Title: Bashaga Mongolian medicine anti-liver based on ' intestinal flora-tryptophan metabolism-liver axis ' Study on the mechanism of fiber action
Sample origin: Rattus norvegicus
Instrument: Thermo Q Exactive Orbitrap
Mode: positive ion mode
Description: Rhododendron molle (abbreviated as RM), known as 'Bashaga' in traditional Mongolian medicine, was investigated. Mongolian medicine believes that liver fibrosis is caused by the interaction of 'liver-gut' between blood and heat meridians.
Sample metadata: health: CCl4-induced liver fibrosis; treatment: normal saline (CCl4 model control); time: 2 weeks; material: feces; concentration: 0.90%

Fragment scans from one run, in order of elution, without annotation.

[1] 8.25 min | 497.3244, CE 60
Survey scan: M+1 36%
140.0219 37
168.2032 37
289.7385 38
400.3302 50
497.3231 999

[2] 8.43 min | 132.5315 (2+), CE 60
88.0049 140
89.0027 999
97.0102 126
98.0079 900
100.5105 364
109.5158 121
115.9645 136
117.9599 733
118.9679 224
135.9703 234

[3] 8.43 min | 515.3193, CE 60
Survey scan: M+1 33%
93.0703 45
146.0972 68
150.0474 49
321.8888 45
341.2726 46
515.3187 999

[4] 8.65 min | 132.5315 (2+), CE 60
88.0050 138
89.0027 999
97.0102 131
98.0079 918
100.5106 372
109.5157 144
115.9645 142
117.9600 757
118.9679 232
135.9703 227

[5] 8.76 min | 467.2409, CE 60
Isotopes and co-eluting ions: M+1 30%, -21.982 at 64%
67.0549 83
73.0757 89
125.1208 96
467.2404 999

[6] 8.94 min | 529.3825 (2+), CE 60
85.1021 85
87.0446 282
89.0604 999
92.3047 164
124.0805 27
133.0860 359
161.4511 30
177.1122 151
238.3918 30
928.9543 31

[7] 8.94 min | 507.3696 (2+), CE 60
71.0864 233
73.0292 293
80.0551 44
85.1020 131
87.0447 193
89.0603 999
92.3017 53
92.3067 53
133.0860 383
177.1124 128

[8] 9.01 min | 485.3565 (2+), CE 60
71.0865 205
73.0293 342
73.0657 37
80.0553 33
85.1019 128
87.0447 188
89.0604 999
102.0680 69
133.0862 402
177.1121 124

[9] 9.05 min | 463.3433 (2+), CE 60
71.0863 219
73.0293 340
73.0656 70
80.0552 33
85.1020 126
87.0449 173
89.0604 999
102.0680 74
133.0862 484
177.1124 180

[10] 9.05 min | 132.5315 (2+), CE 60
88.0049 171
89.0027 999
97.0102 153
98.0079 964
100.5105 394
109.5157 124
115.9645 163
117.9599 786
118.9679 264
135.9703 256

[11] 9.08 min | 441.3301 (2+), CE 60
69.0708 156
71.0865 247
73.0293 344
81.0706 182
87.0449 164
89.0604 999
95.0862 267
98.9848 969
133.0861 424
155.0106 399

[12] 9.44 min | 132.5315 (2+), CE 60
88.0050 161
89.0026 999
97.0102 140
98.0079 928
100.5105 365
109.5157 130
115.9645 153
117.9599 725
118.9679 240
135.9703 243

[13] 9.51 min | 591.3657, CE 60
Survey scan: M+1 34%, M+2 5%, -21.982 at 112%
55.0552 83
67.0553 93
81.0708 77
91.0549 73
105.0704 59
145.9153 47
205.9251 53
247.2114 47
343.7656 46
591.3652 999

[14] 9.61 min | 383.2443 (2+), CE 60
55.0552 429
67.0551 997
69.0708 323
79.0550 451
81.0706 999
93.0704 368
95.0863 682
116.9850 335
131.0005 496
140.9847 327

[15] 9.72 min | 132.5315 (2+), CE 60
88.0049 133
89.0026 999
97.0102 116
98.0079 955
100.5105 368
109.5157 117
115.9645 133
117.9599 718
118.9678 232
135.9703 216

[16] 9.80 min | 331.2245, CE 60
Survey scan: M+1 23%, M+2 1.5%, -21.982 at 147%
57.0707 55
59.0501 70
73.0294 127
91.0548 49
103.0821 52
118.0658 88
132.0805 100
144.1534 55
146.0968 137
331.2239 999

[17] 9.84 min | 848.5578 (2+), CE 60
131.0706 27
133.0859 205
161.8691 24
168.4657 24
177.1121 37
283.1734 31
309.2789 999
310.2820 37
813.1599 44
1473.3513 43

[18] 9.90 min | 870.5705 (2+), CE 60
133.0859 162
177.1122 29
190.1762 23
215.7439 21
309.2788 999
310.2813 50
765.6914 27
889.8824 32
1200.4679 35

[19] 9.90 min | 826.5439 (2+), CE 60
133.0860 208
177.1129 32
309.2790 999
310.2827 39
826.5489 35
1640.4164 30

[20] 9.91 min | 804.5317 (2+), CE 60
111.0443 44
121.1011 29
133.0862 228
146.0966 25
177.1121 40
309.2788 999
310.2822 158
488.8591 24
568.7377 28
874.4338 31

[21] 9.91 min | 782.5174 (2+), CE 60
111.0443 34
113.0600 31
133.0861 219
177.1123 33
184.0734 95
309.2786 999
309.3143 37
310.2814 114
520.9280 33
927.3777 31

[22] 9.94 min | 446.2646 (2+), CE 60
87.0448 426
91.0583 140
118.0655 139
130.0652 165
146.0966 999
180.1281 538
180.6293 168
204.1379 213
232.1513 184
319.2163 345

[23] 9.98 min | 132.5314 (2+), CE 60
88.0049 149
89.0026 999
97.0101 141
98.0078 940
100.5105 347
109.5156 110
115.9644 165
117.9599 803
118.9678 250
135.9702 226

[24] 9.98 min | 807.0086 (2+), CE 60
133.0859 64
309.2794 999
310.2832 84
437.2334 65
1115.9196 69
1287.7128 807
1288.7227 304
1331.7517 311
1332.7544 63
1375.8604 62

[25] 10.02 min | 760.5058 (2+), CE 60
111.0442 70
125.0003 37
133.0862 270
137.0596 54
177.1123 53
184.0734 134
265.2542 35
309.2789 999
310.2810 63
520.8884 35

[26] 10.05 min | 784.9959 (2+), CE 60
133.0863 75
184.0738 103
309.2791 999
437.2367 92
525.2888 72
1243.6917 797
1244.6981 372
1287.7158 266
1419.8782 84
1551.9563 87

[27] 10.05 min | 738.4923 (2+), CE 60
104.8191 38
111.0443 44
113.0600 68
121.1015 38
133.0862 415
212.2444 40
309.2789 999
310.2825 144
455.1778 39
475.0464 38

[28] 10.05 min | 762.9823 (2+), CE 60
133.0862 89
305.1566 101
309.2786 999
310.2833 106
613.4302 88
1199.6576 796
1200.6587 247
1243.6848 358
1244.7006 89
1507.9222 81

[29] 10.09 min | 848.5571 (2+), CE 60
130.7601 44
133.0859 111
192.0019 39
209.0860 36
260.7935 49
283.1044 43
309.2786 999
402.5930 47
972.2215 61
1449.5769 81

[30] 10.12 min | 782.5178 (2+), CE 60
124.9999 37
133.0859 158
184.0733 123
309.2789 999
310.2827 115
569.8568 33
655.5695 36
782.5253 146
792.2747 33
891.4711 33
